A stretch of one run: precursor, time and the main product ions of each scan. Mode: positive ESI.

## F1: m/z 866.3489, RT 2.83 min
866.350	67
762.304	12
761.307	25
743.289	10
461.205	23
460.200	100
442.192	15
407.152	10
356.161	10
355.159	16
320.120	9
284.124	22
227.102	28
199.108	9

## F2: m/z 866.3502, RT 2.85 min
866.353	93
762.314	22
761.312	34
633.239	21
615.250	16
470.192	17
461.207	33
460.201	100
442.189	22
409.153	15
355.160	24
301.141	15
284.125	25
227.101	18

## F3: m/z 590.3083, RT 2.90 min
588.296	36
442.227	43
297.156	37
241.085	34
240.099	39
216.134	57
215.146	34
202.119	39
187.144	70
185.090	40
183.147	33
147.109	37
129.101	100
101.106	37

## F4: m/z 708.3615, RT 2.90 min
413.166	61
399.184	34
342.133	100
298.143	50
241.081	39
240.131	35
231.099	40
213.087	60
199.071	33
185.091	31
169.097	49
129.101	97
129.061	31
102.057	35

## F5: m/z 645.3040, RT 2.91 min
431.176	16
413.167	15
360.144	15
342.128	100
324.123	24
316.114	22
283.183	17
241.082	29
217.135	17
215.135	51
213.088	25
195.075	18
169.135	15
130.049	16

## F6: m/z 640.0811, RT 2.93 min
618.305	28
613.328	27
602.020	32
585.298	32
472.226	26
324.121	30
313.183	28
240.132	45
231.095	26
215.142	43
212.144	28
185.090	34
183.149	47
129.101	100

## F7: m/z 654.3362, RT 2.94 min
652.288	100
651.837	21
582.244	32
581.249	23
492.209	23
358.163	25
342.133	25
203.098	21
203.063	21
183.147	19
173.095	23
157.092	19
151.084	20
129.100	23

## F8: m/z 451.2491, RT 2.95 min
284.087	26
240.134	31
237.124	54
201.123	35
197.128	33
174.090	25
167.117	22
155.078	22
147.077	28
136.075	100
133.057	25
129.100	80
110.070	36
102.051	23

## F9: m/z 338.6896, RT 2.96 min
275.207	20
261.125	18
239.031	16
238.157	16
237.120	27
222.159	16
210.080	15
195.114	17
170.093	15
136.074	100
130.093	18
129.101	90
107.046	16
91.055	15

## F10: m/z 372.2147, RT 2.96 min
355.958	24
353.961	24
325.209	25
262.129	26
254.153	23
253.136	25
229.151	76
186.121	41
173.128	92
158.091	27
139.087	23
136.080	28
129.100	100
110.071	33

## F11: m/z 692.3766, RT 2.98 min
471.327	29
413.169	49
360.138	24
343.130	26
342.128	100
311.169	25
259.090	23
241.081	42
240.133	80
213.086	45
195.078	24
169.097	97
141.102	28
102.054	23

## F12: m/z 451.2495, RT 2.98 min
339.192	38
237.121	41
229.116	22
226.153	22
219.110	23
210.169	22
192.098	32
185.092	22
157.138	25
141.103	37
136.074	100
130.085	23
129.102	93
110.069	43

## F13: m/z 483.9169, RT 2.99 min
414.235	30
396.231	21
290.101	31
272.164	21
234.142	29
226.121	22
214.115	17
209.092	17
199.069	19
187.105	24
175.115	18
129.101	100
113.072	17
110.070	32

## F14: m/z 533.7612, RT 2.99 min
405.213	29
393.153	21
298.135	27
288.117	22
269.127	22
241.127	21
229.117	31
227.107	25
201.122	30
173.126	100
130.110	32
129.102	63
128.102	25
120.080	21

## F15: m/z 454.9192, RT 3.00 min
387.203	29
298.138	48
253.164	36
230.118	31
227.099	89
203.096	33
200.104	29
199.105	31
175.117	42
155.078	37
130.086	46
129.101	94
110.069	100
102.052	40

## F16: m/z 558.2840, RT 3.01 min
442.227	50
276.155	41
258.146	47
240.138	48
240.097	46
230.113	50
226.115	43
213.085	79
203.101	100
185.092	70
147.115	38
140.067	52
129.101	86
102.052	44

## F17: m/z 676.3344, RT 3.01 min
507.260	38
456.203	52
442.222	63
313.183	41
258.108	41
240.130	72
231.099	65
230.112	63
216.134	56
203.102	87
185.088	51
140.068	59
129.103	100
102.052	39

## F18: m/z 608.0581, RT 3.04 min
346.208	40
258.141	42
240.133	52
231.096	61
230.112	38
216.135	61
205.093	42
203.102	100
201.086	41
200.101	67
195.076	41
185.091	65
140.070	40
129.102	85

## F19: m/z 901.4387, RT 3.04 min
901.441	100
832.388	25
831.391	42
830.908	40
589.241	24
416.196	24
363.145	22
314.137	32
231.096	81
230.112	30
204.104	23
203.102	25
187.069	26
129.102	27

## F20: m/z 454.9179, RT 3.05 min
332.191	23
258.140	57
257.163	23
240.137	23
213.124	20
189.069	20
169.132	20
158.096	20
147.110	25
130.086	36
129.101	100
113.070	23
110.068	26
104.052	31

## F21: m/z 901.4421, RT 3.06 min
901.443	100
831.390	20
830.915	22
813.386	18
464.722	18
456.209	19
359.153	17
258.147	18
231.097	40
230.112	19
213.087	18
203.101	25
187.067	17
129.100	39

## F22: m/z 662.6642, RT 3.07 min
442.223	34
386.195	37
325.185	87
308.160	64
291.131	38
266.146	40
241.083	37
217.081	49
212.103	100
195.076	52
185.090	51
183.147	36
159.080	38
129.102	83

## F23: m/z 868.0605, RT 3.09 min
868.062	100
862.391	29
844.415	39
843.419	65
824.379	28
726.329	31
655.298	33
454.225	45
326.170	48
283.177	28
213.085	97
198.087	26
185.091	78
129.102	31

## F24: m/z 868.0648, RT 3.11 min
868.067	79
844.414	16
843.420	41
726.342	20
455.230	19
454.227	31
326.170	46
283.176	19
213.086	100
196.060	20
189.122	20
185.091	68
183.148	29
129.101	33

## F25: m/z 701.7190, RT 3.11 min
479.256	15
414.167	16
413.165	26
408.224	13
360.139	16
343.132	15
342.129	100
259.092	19
241.081	32
240.134	46
213.087	18
197.127	13
169.098	55
141.101	25

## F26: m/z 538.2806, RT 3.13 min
450.170	24
355.160	24
337.184	26
322.148	28
281.118	25
255.103	25
235.114	51
226.116	49
201.127	31
159.110	26
159.078	26
136.074	34
129.101	100
120.080	27

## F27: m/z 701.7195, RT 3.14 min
479.257	19
413.165	40
360.139	22
343.131	25
342.128	100
316.111	17
311.169	16
259.094	33
241.081	26
240.134	75
213.086	31
169.096	71
141.102	33
102.055	20

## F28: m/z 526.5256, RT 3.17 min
284.162	27
240.135	27
230.147	30
229.149	27
226.118	26
225.122	38
216.095	34
187.142	59
185.089	25
171.111	50
154.054	29
143.081	29
141.137	33
129.102	100

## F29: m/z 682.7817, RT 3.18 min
623.033	17
622.031	100
360.140	17
326.173	23
315.164	20
226.118	16
213.086	35
205.121	15
199.106	21
198.085	17
185.092	32
143.114	17
129.099	28
106.049	15

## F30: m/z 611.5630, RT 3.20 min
601.287	30
313.187	51
240.131	50
231.096	66
230.113	38
216.135	35
215.140	37
213.085	29
203.102	100
185.091	34
183.147	30
175.121	52
158.100	28
129.102	94

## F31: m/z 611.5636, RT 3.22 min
580.279	27
542.291	28
355.166	29
338.146	44
258.111	37
240.132	66
240.091	36
231.096	48
214.116	35
203.105	83
198.121	26
185.091	36
183.151	26
129.102	100

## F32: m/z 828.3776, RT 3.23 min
828.373	27
825.249	12
678.345	12
512.245	13
496.229	16
455.206	20
401.163	43
356.147	13
302.095	100
217.088	16
209.114	13
136.063	13
110.071	17
102.051	14

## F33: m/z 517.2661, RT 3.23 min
267.111	20
249.097	16
227.099	17
226.119	18
219.111	16
199.108	15
191.117	37
183.111	18
147.076	43
130.049	37
129.100	43
121.084	16
120.080	100
110.068	33

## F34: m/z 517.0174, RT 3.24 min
267.109	18
237.137	10
209.139	14
192.120	11
191.117	43
183.112	11
157.095	11
147.076	22
136.073	13
130.050	28
129.100	47
121.083	10
120.080	100
110.070	16

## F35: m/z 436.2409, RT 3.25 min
426.212	38
381.157	37
272.129	36
201.122	40
197.134	36
186.124	40
171.074	32
156.078	43
155.080	100
129.100	35
127.085	41
110.072	54
104.053	38
102.051	31

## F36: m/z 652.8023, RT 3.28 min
652.799	92
544.202	33
469.240	31
314.167	30
244.127	54
226.116	96
215.137	34
213.086	48
209.095	40
201.085	33
199.106	48
147.112	39
129.103	100
110.071	46

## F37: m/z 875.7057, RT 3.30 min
875.695	54
866.335	46
844.355	31
837.011	34
836.665	29
812.992	29
545.220	27
442.162	30
326.168	66
308.153	41
213.088	100
189.121	76
185.090	76
183.149	43

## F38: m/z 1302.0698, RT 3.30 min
1302.067	100
1293.576	22
1086.434	14
972.418	17
846.366	28
845.368	39
844.361	94
727.282	16
528.187	16
454.232	31
413.168	27
326.170	35
317.184	16
213.085	29

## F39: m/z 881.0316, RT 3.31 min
881.033	71
792.344	25
676.268	22
326.168	65
308.151	24
299.172	23
298.175	41
284.129	21
272.170	30
213.088	100
196.062	50
189.115	27
185.094	48
136.066	25

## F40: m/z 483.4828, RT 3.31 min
403.226	72
354.140	78
304.162	56
267.106	41
201.124	55
175.120	100
171.109	40
169.134	40
159.094	36
158.092	52
136.075	36
129.101	63
120.079	42
110.071	79

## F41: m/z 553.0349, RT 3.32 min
316.114	52
258.108	43
245.076	40
240.133	32
227.065	100
217.081	42
215.137	30
199.072	42
189.086	49
187.070	61
159.076	65
144.065	36
143.117	54
129.101	85

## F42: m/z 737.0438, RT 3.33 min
532.347	25
388.155	18
387.150	44
317.119	18
316.114	100
304.123	18
288.120	27
286.104	17
245.074	48
227.065	74
217.085	24
197.131	16
187.074	16
129.101	18

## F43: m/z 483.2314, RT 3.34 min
403.226	54
354.142	49
304.159	44
252.094	45
237.133	55
229.123	42
226.116	58
213.086	45
201.124	90
175.117	65
173.127	47
136.074	64
129.102	100
110.070	63

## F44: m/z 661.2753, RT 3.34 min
444.193	28
424.142	29
355.129	30
346.181	28
242.145	36
217.081	32
215.139	28
213.083	100
199.073	35
198.086	27
185.090	30
136.076	43
130.064	30
129.102	56

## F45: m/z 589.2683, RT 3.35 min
329.103	11
272.167	18
228.136	13
209.095	12
201.118	14
199.108	11
186.128	23
185.128	53
158.137	14
157.133	100
143.115	11
136.075	16
129.102	24
110.069	12

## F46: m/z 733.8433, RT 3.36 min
520.183	9
486.217	8
462.289	10
388.151	14
387.150	51
349.208	17
317.117	9
316.112	100
288.117	28
286.108	9
258.107	11
248.162	9
245.075	28
227.065	45

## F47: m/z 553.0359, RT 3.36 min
316.111	39
258.106	24
245.077	24
227.064	93
217.082	41
215.140	28
187.102	27
187.070	54
159.074	35
144.065	39
143.118	28
129.102	100
110.069	25
102.054	32

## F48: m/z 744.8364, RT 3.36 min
744.837	100
623.235	8
387.148	27
349.203	14
317.116	11
316.114	57
275.067	10
248.160	22
245.076	18
227.067	34
203.105	12
175.122	8
130.087	12
129.100	15

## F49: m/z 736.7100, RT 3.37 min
462.291	11
388.152	15
387.151	70
349.209	23
317.116	22
316.113	100
298.103	11
288.119	26
258.106	14
248.158	12
245.075	32
227.066	48
217.082	10
147.112	10

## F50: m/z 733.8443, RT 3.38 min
644.010	11
486.217	10
462.291	11
388.150	9
387.148	68
349.206	24
317.117	19
316.114	100
288.114	35
286.099	10
248.159	9
245.075	36
227.066	50
129.101	9

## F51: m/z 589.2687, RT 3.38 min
455.232	21
272.173	23
255.146	21
202.088	20
201.121	21
185.163	25
185.127	57
175.117	24
158.135	22
157.133	100
155.080	25
147.111	19
136.074	18
129.102	33

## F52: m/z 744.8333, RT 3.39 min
744.834	100
736.321	26
388.154	21
387.149	52
349.209	38
316.109	53
288.116	41
248.161	34
230.147	25
227.066	26
213.118	19
185.088	27
147.110	23
130.089	20

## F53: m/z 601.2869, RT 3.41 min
442.274	27
312.158	19
300.148	19
255.141	21
229.116	26
227.103	21
226.124	16
201.124	100
187.071	21
175.115	22
169.098	19
156.100	17
145.094	25
136.078	20

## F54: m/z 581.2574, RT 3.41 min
579.317	31
245.074	43
227.103	27
217.081	36
213.086	57
199.101	28
199.069	31
185.095	38
154.099	32
147.112	48
136.073	33
129.102	75
120.080	46
110.070	100

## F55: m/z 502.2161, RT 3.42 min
471.230	26
460.700	21
226.117	35
217.109	21
217.083	24
201.121	21
199.108	22
173.129	21
159.092	20
130.052	23
129.101	100
127.084	21
120.078	25
101.069	20

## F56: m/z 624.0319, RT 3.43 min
622.029	100
558.015	4
540.005	13
477.989	5
475.993	3
393.971	3

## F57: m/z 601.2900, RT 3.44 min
514.181	27
457.195	26
302.131	27
272.162	29
227.104	26
201.123	100
199.106	29
187.106	27
171.079	38
155.082	36
129.101	47
120.077	34
110.072	62
102.049	28

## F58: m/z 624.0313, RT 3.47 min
622.028	100
558.013	4
540.006	13
477.989	5
393.970	3

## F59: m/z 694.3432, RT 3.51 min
404.246	16
387.148	52
317.117	24
316.112	100
288.120	36
276.153	15
258.106	30
245.077	46
227.065	82
217.083	22
187.071	18
171.113	20
143.117	20
129.102	25

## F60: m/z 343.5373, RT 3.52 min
272.171	20
255.148	34
212.138	17
201.121	17
197.102	14
185.091	23
175.119	19
173.127	57
167.082	18
157.097	34
129.100	27
120.080	100
115.086	13
103.053	19

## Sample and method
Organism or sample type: Mus musculus
Acquired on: maXis
Preparation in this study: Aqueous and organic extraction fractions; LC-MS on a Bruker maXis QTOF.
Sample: extract: aqueous
Title: Mouse dataset
MassIVE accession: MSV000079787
